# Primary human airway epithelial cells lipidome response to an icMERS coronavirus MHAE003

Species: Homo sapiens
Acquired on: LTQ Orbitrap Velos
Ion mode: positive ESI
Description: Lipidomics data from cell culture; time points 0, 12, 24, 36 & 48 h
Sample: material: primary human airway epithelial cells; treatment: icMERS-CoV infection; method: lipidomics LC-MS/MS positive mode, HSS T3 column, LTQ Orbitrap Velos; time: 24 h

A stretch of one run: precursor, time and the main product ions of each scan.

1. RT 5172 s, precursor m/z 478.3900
(333.310,8)
(357.402,8)
(361.008,17)
(393.480,32)
(394.458,12)
(415.410,8)
(418.272,45)
(419.230,40)
(420.418,29)
(433.659,20)
(436.663,11)
(459.754,38)
(460.655,100)
(461.506,72)

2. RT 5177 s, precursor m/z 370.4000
(133.111,68)
(195.085,19)
(199.906,19)
(227.264,94)
(264.275,26)
(282.306,26)
(285.205,100)
(311.353,63)
(313.370,47)
(327.806,42)
(335.350,20)
(338.652,16)
(342.774,46)
(360.206,19)

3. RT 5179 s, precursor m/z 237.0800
(116.968,35)
(195.036,100)
(237.083,12)

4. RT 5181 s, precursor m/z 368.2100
(114.134,7)
(237.237,11)
(241.305,7)
(257.164,13)
(283.167,14)
(287.192,10)
(307.211,14)
(308.286,34)
(310.330,19)
(322.401,11)
(326.205,23)
(333.414,7)
(349.399,20)
(350.358,100)

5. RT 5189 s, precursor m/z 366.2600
(137.132,22)
(154.120,100)
(261.762,21)
(268.301,23)
(281.116,25)
(285.736,18)
(312.379,20)
(331.342,22)
(348.217,23)
(349.346,26)

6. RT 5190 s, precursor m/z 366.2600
(248.259,9)
(281.121,18)
(282.091,17)
(288.177,5)
(292.357,6)
(295.333,9)
(306.325,23)
(307.230,15)
(308.236,24)
(309.251,28)
(323.384,10)
(324.335,8)
(331.413,14)
(348.411,100)

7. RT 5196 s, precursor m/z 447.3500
(99.067,9)
(141.152,70)
(149.148,5)
(287.731,5)
(289.166,100)
(307.229,26)
(387.386,6)
(389.345,11)
(405.240,5)
(411.436,6)
(429.489,32)
(430.438,9)
(431.286,31)

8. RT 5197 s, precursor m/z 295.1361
(148.851,20)
(164.190,13)
(169.221,15)
(178.212,100)
(179.108,30)
(184.051,15)
(197.099,71)
(221.227,36)
(223.229,19)
(235.240,75)
(236.301,23)
(254.099,26)
(279.112,30)
(293.362,35)

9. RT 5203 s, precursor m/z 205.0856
(132.843,5)
(135.147,11)
(145.813,5)
(146.985,7)
(148.181,9)
(149.083,100)
(163.182,92)
(164.091,24)
(187.182,18)
(188.166,19)

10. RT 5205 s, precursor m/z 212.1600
(97.123,13)
(108.078,8)
(110.121,20)
(126.097,66)
(135.150,6)
(140.179,100)
(141.000,13)
(141.912,7)
(152.037,95)

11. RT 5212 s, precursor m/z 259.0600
(98.134,15)
(162.111,100)
(185.184,86)
(186.215,12)
(198.255,45)
(199.230,77)
(200.237,46)
(201.203,22)
(202.249,26)
(217.180,35)
(229.291,56)
(240.199,28)
(241.275,86)
(242.240,44)

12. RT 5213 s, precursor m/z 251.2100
(117.103,8)
(125.019,6)
(134.174,9)
(175.173,10)
(180.227,17)
(192.246,6)
(193.181,33)
(195.248,8)
(209.257,12)
(210.170,5)
(233.244,100)

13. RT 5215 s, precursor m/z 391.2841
(113.134,29)
(149.058,80)
(167.128,16)
(261.236,19)
(279.219,100)
(373.372,9)

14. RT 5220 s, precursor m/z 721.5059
(184.154,49)
(580.774,28)
(595.587,82)
(597.672,43)
(636.221,48)
(637.246,34)
(660.970,22)
(661.873,41)
(662.844,16)
(663.733,50)
(677.509,23)
(702.891,46)
(703.920,100)
(704.844,54)

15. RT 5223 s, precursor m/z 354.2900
(103.086,100)
(175.169,74)
(337.320,43)

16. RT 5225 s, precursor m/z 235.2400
(110.999,6)
(121.030,7)
(135.157,13)
(138.178,100)
(177.217,5)
(179.173,15)
(193.184,76)
(194.240,6)
(217.249,77)
(218.142,29)
(219.275,5)

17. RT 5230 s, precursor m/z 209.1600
(149.080,90)
(151.178,9)
(167.141,37)
(191.169,100)
(192.227,18)

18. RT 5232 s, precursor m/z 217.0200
(88.984,5)
(143.154,14)
(155.199,11)
(156.038,13)
(157.183,100)
(158.175,43)
(159.200,11)
(175.203,12)
(176.137,36)
(183.236,6)
(189.169,7)

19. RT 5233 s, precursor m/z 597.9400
(371.432,19)
(513.229,62)
(537.731,53)
(538.661,28)
(539.563,31)
(540.542,26)
(541.525,16)
(553.928,16)
(555.916,17)
(562.518,18)
(579.804,100)
(580.749,92)
(581.691,66)
(588.851,14)

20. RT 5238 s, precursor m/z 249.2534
(132.847,100)
(166.044,4)
(191.139,5)
(193.226,4)
(204.156,4)
(207.232,12)
(221.261,6)

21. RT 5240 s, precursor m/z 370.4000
(195.218,23)
(227.243,12)
(254.302,10)
(281.326,14)
(283.046,24)
(284.177,9)
(285.198,39)
(286.238,11)
(288.863,21)
(312.289,14)
(313.202,14)
(324.344,10)
(329.134,47)
(353.433,100)

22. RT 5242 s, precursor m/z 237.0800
(116.968,36)
(195.036,100)
(237.083,12)

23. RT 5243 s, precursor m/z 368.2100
(227.287,4)
(283.033,9)
(308.356,23)
(311.349,4)
(326.397,7)
(332.386,12)
(349.371,9)
(350.427,100)

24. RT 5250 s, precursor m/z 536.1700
(149.045,41)
(167.055,16)
(221.084,10)
(223.063,9)
(281.051,54)
(299.062,100)
(320.919,10)
(341.018,7)
(344.976,15)
(359.029,16)
(415.036,48)
(417.857,28)
(476.870,55)
(503.107,7)

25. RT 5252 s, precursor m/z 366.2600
(95.085,22)
(154.120,100)
(177.138,18)
(268.299,24)
(282.285,17)
(283.931,15)
(284.294,20)
(348.223,24)
(348.256,23)

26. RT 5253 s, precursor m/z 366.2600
(265.280,8)
(278.207,8)
(281.243,18)
(282.301,20)
(306.246,20)
(308.236,20)
(309.308,16)
(322.235,11)
(324.386,10)
(330.262,13)
(331.239,11)
(348.331,100)
(349.432,66)
(358.010,7)

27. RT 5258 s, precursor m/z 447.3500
(141.114,70)
(289.270,100)
(307.221,26)
(363.290,6)
(387.420,5)
(389.380,10)
(411.479,7)
(429.483,30)
(430.348,13)
(431.251,46)

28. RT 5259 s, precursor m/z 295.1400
(180.218,25)
(193.239,6)
(237.288,10)
(238.286,100)
(239.227,5)
(253.246,8)
(277.300,77)
(278.304,48)

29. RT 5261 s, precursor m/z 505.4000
(323.380,5)
(360.321,9)
(399.365,6)
(415.398,5)
(417.402,13)
(420.395,18)
(445.469,29)
(447.460,18)
(448.463,9)
(463.669,9)
(469.495,16)
(487.658,100)
(488.500,23)
(497.106,23)

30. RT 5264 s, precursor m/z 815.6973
(184.152,100)
(629.819,5)
(630.850,15)
(731.311,6)
(743.770,4)
(755.379,4)
(756.087,7)
(757.717,8)
(780.905,4)
(798.010,31)
(798.985,4)

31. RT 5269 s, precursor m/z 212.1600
(98.032,10)
(111.150,6)
(113.078,25)
(126.143,41)
(137.181,6)
(138.138,19)
(140.120,75)
(152.127,41)
(155.201,100)
(156.160,15)
(169.122,10)
(170.179,20)
(184.228,10)
(195.250,42)

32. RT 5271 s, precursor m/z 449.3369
(290.290,6)
(309.248,5)
(363.882,7)
(365.040,17)
(375.369,5)
(379.370,5)
(389.427,14)
(390.364,9)
(391.477,25)
(405.377,8)
(407.292,12)
(430.780,10)
(431.474,100)
(432.507,30)

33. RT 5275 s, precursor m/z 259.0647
(142.069,5)
(143.106,5)
(156.198,7)
(157.138,7)
(177.206,9)
(185.166,100)
(198.227,26)
(199.255,56)
(200.169,23)
(202.195,33)
(203.234,26)
(213.226,5)
(229.254,20)
(242.268,6)

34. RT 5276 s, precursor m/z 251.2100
(124.162,15)
(154.173,100)
(179.176,22)
(180.212,11)
(191.225,16)
(193.244,9)
(233.256,43)
(234.278,24)

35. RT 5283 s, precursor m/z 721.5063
(184.100,61)
(595.625,27)
(596.532,27)
(597.791,38)
(635.947,39)
(636.789,27)
(661.770,31)
(663.129,30)
(664.124,29)
(677.649,19)
(679.605,26)
(702.894,52)
(703.831,100)
(704.763,52)

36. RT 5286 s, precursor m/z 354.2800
(103.117,100)
(175.185,83)
(337.366,49)

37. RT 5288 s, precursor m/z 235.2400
(132.151,37)
(136.173,26)
(138.150,100)
(139.043,8)
(153.186,39)
(165.172,18)
(174.212,9)
(175.223,43)
(176.225,10)
(178.219,100)
(179.233,8)
(193.098,81)
(217.229,82)
(218.223,32)

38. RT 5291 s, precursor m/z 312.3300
(123.137,13)
(137.154,11)
(138.174,17)
(153.161,9)
(181.234,10)
(183.223,29)
(209.926,11)
(227.126,100)
(231.269,16)
(260.149,9)
(267.336,26)
(271.252,18)
(277.345,19)
(310.186,12)

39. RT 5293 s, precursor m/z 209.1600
(149.080,87)
(150.141,6)
(152.171,27)
(153.183,6)
(167.079,48)
(168.142,4)
(190.146,4)
(191.143,100)
(192.149,9)

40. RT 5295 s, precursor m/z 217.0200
(121.113,5)
(141.184,16)
(142.175,5)
(149.182,4)
(155.111,22)
(156.063,21)
(157.164,99)
(158.169,42)
(159.141,16)
(173.191,30)
(174.108,9)
(176.043,50)
(189.184,13)
(199.221,100)

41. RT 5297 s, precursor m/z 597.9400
(403.342,9)
(512.476,10)
(513.397,39)
(516.298,10)
(537.733,46)
(538.431,35)
(539.637,25)
(540.462,14)
(554.540,11)
(570.716,15)
(579.579,44)
(580.628,100)
(581.628,46)
(589.498,14)

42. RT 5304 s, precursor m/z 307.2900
(138.106,22)
(153.158,12)
(178.100,25)
(179.089,5)
(235.268,82)
(247.276,10)
(248.256,7)
(249.275,6)
(250.282,100)
(264.308,6)
(289.262,29)
(290.322,18)

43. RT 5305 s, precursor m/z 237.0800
(116.968,36)
(195.036,100)
(237.083,12)

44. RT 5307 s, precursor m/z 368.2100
(133.066,18)
(182.142,20)
(237.282,17)
(247.884,17)
(284.256,16)
(286.351,17)
(308.156,75)
(309.197,28)
(310.314,76)
(311.795,18)
(324.404,16)
(327.088,38)
(349.839,65)
(351.385,100)

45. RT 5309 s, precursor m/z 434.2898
(98.984,100)
(116.938,4)
(162.008,6)
(178.028,7)
(179.036,6)
(208.953,8)
(210.950,19)
(285.793,5)
(322.915,5)
(349.816,5)
(434.291,7)

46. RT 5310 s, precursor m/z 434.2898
(321.126,18)
(322.379,17)
(323.091,68)
(324.210,14)
(325.065,25)
(335.414,21)
(349.348,29)
(350.311,14)
(374.434,31)
(376.363,44)
(377.354,12)
(398.388,16)
(416.475,100)
(417.510,61)

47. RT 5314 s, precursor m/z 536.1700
(149.045,41)
(167.055,16)
(221.084,9)
(223.063,9)
(281.051,55)
(299.062,100)
(320.919,12)
(344.976,15)
(358.844,8)
(359.029,16)
(415.037,52)
(417.857,33)
(451.862,7)
(476.870,60)

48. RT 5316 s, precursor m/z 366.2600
(142.047,11)
(154.199,14)
(221.153,15)
(263.286,11)
(281.264,20)
(296.344,14)
(306.317,24)
(307.270,16)
(308.296,10)
(309.256,16)
(323.382,9)
(324.364,12)
(348.357,100)
(349.359,45)

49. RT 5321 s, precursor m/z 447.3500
(99.134,14)
(141.132,71)
(149.113,7)
(235.295,5)
(275.238,5)
(289.258,100)
(307.310,48)
(343.100,4)
(363.132,5)
(387.465,10)
(389.305,11)
(429.493,29)
(430.219,9)
(431.219,50)

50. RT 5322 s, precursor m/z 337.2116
(119.042,4)
(179.213,10)
(223.280,7)
(255.313,5)
(263.324,4)
(277.263,27)
(278.296,9)
(281.345,10)
(296.274,6)
(301.297,13)
(309.049,10)
(319.399,100)
(320.305,18)

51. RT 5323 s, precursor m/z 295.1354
(140.179,19)
(141.036,5)
(180.229,46)
(193.206,5)
(222.244,5)
(235.274,25)
(239.249,9)
(251.303,5)
(259.314,8)
(277.302,100)

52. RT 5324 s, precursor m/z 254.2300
(114.034,7)
(125.025,5)
(138.181,100)
(140.181,25)
(141.139,19)
(169.120,6)
(170.156,5)
(193.176,13)
(197.978,12)
(219.247,5)
(221.269,5)
(238.190,8)

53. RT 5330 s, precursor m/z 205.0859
(120.894,9)
(122.095,5)
(142.145,5)
(149.115,100)
(160.092,4)
(164.111,20)
(178.229,11)
(188.114,22)

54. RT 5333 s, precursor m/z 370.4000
(140.858,12)
(165.217,15)
(184.227,11)
(226.995,26)
(231.249,15)
(285.206,62)
(288.202,11)
(295.135,11)
(311.382,34)
(312.259,48)
(317.295,12)
(328.380,71)
(329.293,100)
(337.378,12)

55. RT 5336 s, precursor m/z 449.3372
(95.086,45)
(106.921,49)
(109.101,54)
(123.116,100)
(126.952,33)
(179.007,38)
(179.027,62)
(185.106,35)
(218.012,38)
(218.805,35)
(320.261,34)
(445.892,45)

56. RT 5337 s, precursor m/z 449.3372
(179.230,6)
(291.334,7)
(309.385,9)
(336.316,5)
(364.322,15)
(365.298,12)
(375.662,7)
(389.480,24)
(391.407,18)
(392.394,9)
(403.402,6)
(407.488,14)
(431.475,100)
(432.433,19)

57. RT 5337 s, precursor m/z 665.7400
(352.394,14)
(353.397,4)
(356.389,2)
(646.722,6)
(647.727,4)
(665.736,100)

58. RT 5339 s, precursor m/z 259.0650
(129.014,7)
(157.090,5)
(159.178,8)
(162.168,100)
(163.072,8)
(164.182,5)
(185.186,70)
(187.195,5)
(200.200,41)
(202.249,30)
(213.259,20)
(217.219,27)
(218.208,8)
(229.162,57)

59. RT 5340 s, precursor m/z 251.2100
(124.148,17)
(139.169,16)
(154.195,100)
(155.025,5)
(169.182,5)
(179.229,26)
(180.216,11)
(191.227,13)
(194.239,28)
(195.200,5)
(209.262,6)
(233.284,46)
(234.266,24)

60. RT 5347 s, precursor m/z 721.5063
(184.171,86)
(595.545,62)
(597.703,34)
(636.381,35)
(637.272,32)
(643.381,19)
(661.341,76)
(662.159,22)
(663.516,33)
(676.031,18)
(703.029,90)
(703.907,100)
(704.816,42)
(705.556,17)

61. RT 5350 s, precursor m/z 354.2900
(103.107,100)
(118.141,49)
(175.146,75)
(337.336,42)

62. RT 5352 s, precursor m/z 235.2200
(138.162,100)
(153.173,37)
(193.175,60)
(193.996,8)
(217.245,76)
(218.259,28)

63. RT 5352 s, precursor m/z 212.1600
(126.045,53)
(139.171,44)
(147.165,6)
(152.131,46)
(153.197,80)
(179.203,4)
(194.163,100)
(195.228,30)
(195.960,9)

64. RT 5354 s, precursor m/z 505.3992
(221.211,7)
(281.247,16)
(282.241,5)
(357.396,6)
(417.474,10)
(420.073,18)
(421.168,6)
(445.455,26)
(446.522,8)
(447.453,24)
(449.476,9)
(487.535,100)
(488.940,12)
(497.007,11)

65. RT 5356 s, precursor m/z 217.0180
(124.942,5)
(129.095,7)
(157.146,100)
(158.197,61)
(159.088,10)
(169.163,5)
(175.150,16)
(176.092,26)

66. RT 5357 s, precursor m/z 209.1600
(149.074,69)
(152.109,24)
(167.014,33)
(191.187,100)

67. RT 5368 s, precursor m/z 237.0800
(116.968,37)
(195.036,100)
(237.083,12)

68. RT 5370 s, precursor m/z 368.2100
(132.175,100)
(350.326,17)
(351.274,6)

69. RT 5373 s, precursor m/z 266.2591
(137.139,7)
(139.186,6)
(140.127,93)
(140.893,18)
(151.157,55)
(152.162,100)
(167.960,44)
(193.242,51)
(196.194,18)
(203.026,5)
(225.284,13)
(239.267,6)

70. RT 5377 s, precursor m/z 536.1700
(149.045,42)
(167.055,16)
(221.084,9)
(223.063,10)
(281.051,51)
(299.062,100)
(320.919,10)
(344.976,15)
(359.028,16)
(415.036,50)
(417.857,30)
(451.862,9)
(476.870,57)
(503.106,7)

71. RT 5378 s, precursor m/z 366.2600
(102.998,21)
(123.117,26)
(134.057,21)
(154.120,100)
(218.230,20)
(250.093,19)
(268.300,26)
(279.167,19)
(281.119,37)
(284.291,28)
(306.329,20)
(348.222,28)
(348.270,18)

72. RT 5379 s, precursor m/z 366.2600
(132.149,17)
(190.874,20)
(195.969,24)
(227.223,28)
(281.293,24)
(304.364,19)
(306.353,100)
(307.172,23)
(308.304,26)
(309.262,90)
(320.394,54)
(323.375,27)
(332.664,18)
(350.363,37)

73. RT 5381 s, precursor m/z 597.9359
(465.453,10)
(495.542,11)
(511.561,9)
(513.293,46)
(515.449,10)
(522.492,11)
(537.512,15)
(538.296,24)
(539.492,24)
(540.422,15)
(554.174,9)
(579.512,52)
(580.670,100)
(581.650,44)

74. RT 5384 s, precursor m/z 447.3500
(289.337,100)
(307.323,34)
(362.229,5)
(363.432,9)
(388.426,5)
(389.398,11)
(390.354,5)
(411.804,4)
(429.483,37)
(430.426,14)
(431.258,35)

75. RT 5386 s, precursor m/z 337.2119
(221.157,8)
(249.228,5)
(253.293,7)
(263.256,7)
(277.346,25)
(278.300,5)
(279.294,14)
(283.168,5)
(291.177,6)
(293.363,5)
(295.346,18)
(306.293,5)
(319.331,100)
(320.369,21)

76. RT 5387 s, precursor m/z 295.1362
(100.113,4)
(138.169,7)
(156.191,5)
(180.201,29)
(196.220,36)
(197.077,4)
(221.202,6)
(224.087,4)
(235.299,13)
(237.272,17)
(238.267,99)
(239.249,11)
(253.183,9)
(277.310,100)

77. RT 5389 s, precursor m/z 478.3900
(393.061,19)
(394.139,11)
(415.430,11)
(418.330,29)
(419.332,26)
(420.267,19)
(421.199,14)
(436.435,12)
(442.429,12)
(443.510,10)
(459.778,20)
(460.557,100)
(461.440,49)
(469.718,10)

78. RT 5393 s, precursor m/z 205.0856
(109.144,6)
(119.030,6)
(135.181,8)
(147.118,13)
(149.090,100)
(159.191,7)
(162.191,27)
(163.153,65)
(164.051,14)

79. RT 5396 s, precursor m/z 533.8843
(415.939,28)
(417.061,12)
(449.181,42)
(460.671,11)
(473.321,18)
(474.101,62)
(475.206,29)
(476.221,19)
(488.582,12)
(491.379,15)
(506.583,11)
(515.554,100)
(516.502,72)
(517.463,24)

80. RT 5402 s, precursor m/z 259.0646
(162.142,100)
(185.166,86)
(197.230,9)
(200.156,32)
(202.246,23)
(203.216,19)
(216.231,7)
(217.243,14)
(229.257,31)
(230.267,8)
(231.281,10)
(240.220,24)
(241.219,55)
(242.225,22)

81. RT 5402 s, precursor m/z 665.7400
(338.378,4)
(352.393,75)
(353.397,21)
(356.388,8)
(646.721,22)
(647.726,15)
(665.736,100)

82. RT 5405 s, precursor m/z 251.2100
(98.084,5)
(124.125,14)
(134.164,4)
(139.169,15)
(154.177,100)
(175.148,4)
(179.197,25)
(180.187,8)
(192.225,6)
(194.212,37)
(195.199,9)
(209.050,14)
(215.175,6)
